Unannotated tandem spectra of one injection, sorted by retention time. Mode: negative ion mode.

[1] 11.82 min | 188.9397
m/z	int
126.9050	100

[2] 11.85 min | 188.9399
m/z	int
126.9053	100

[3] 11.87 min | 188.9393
m/z	int
126.9049	100

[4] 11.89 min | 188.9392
m/z	int
126.9044	100

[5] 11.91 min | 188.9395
m/z	int
126.9047	100

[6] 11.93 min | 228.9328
m/z	int
206.9526	48
188.9420	100
140.9769	28
122.9673	34

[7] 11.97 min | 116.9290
m/z	int
116.9266	100

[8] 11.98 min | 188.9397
m/z	int
126.9051	100

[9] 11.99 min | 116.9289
m/z	int
116.9296	100
100.9265	75

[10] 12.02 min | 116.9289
m/z	int
116.9294	100
100.9270	82

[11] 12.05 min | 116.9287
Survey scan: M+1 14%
m/z	int
116.9300	100
100.9252	54

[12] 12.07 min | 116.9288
m/z	int
116.9284	100

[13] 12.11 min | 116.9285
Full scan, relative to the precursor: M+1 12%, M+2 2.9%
m/z	int
116.9294	100
100.9252	55

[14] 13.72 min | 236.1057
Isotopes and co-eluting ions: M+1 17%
m/z	int
192.1140	100

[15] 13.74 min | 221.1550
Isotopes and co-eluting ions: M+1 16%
m/z	int
220.1493	100

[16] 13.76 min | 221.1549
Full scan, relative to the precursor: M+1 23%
m/z	int
205.1204	100

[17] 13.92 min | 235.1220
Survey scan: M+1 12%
m/z	int
235.1182	92
177.0913	100

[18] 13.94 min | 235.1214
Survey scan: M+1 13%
m/z	int
235.1209	96
220.0997	100
177.0912	59

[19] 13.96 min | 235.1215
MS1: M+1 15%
m/z	int
235.1213	54
190.0990	54
177.0923	100

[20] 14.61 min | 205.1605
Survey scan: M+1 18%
m/z	int
205.1605	100

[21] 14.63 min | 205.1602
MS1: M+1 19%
m/z	int
205.1604	100
205.0193	5

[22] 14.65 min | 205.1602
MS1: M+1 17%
m/z	int
205.1595	100
136.1665	4

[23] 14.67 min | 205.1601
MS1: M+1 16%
m/z	int
205.1603	100

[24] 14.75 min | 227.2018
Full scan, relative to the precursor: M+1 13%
m/z	int
227.2020	100
188.9417	66

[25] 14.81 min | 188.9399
m/z	int
126.9048	100

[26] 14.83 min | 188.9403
m/z	int
188.9403	14
126.9057	100

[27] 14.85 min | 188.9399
m/z	int
126.9052	100

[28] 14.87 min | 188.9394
m/z	int
126.9051	100

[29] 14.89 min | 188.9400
m/z	int
126.9052	100

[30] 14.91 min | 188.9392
m/z	int
126.9051	100

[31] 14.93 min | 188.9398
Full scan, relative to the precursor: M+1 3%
m/z	int
188.9399	29
126.9052	100

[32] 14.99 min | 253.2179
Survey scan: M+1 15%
m/z	int
253.2185	100

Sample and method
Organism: Asparagopsis taxiformis
Acquired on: Bruker timsTOF
Sampling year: 2023
Time: Winter
Material: gametophyte thalli
Sample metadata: month: 2; temp: 17; sample source: sample
Data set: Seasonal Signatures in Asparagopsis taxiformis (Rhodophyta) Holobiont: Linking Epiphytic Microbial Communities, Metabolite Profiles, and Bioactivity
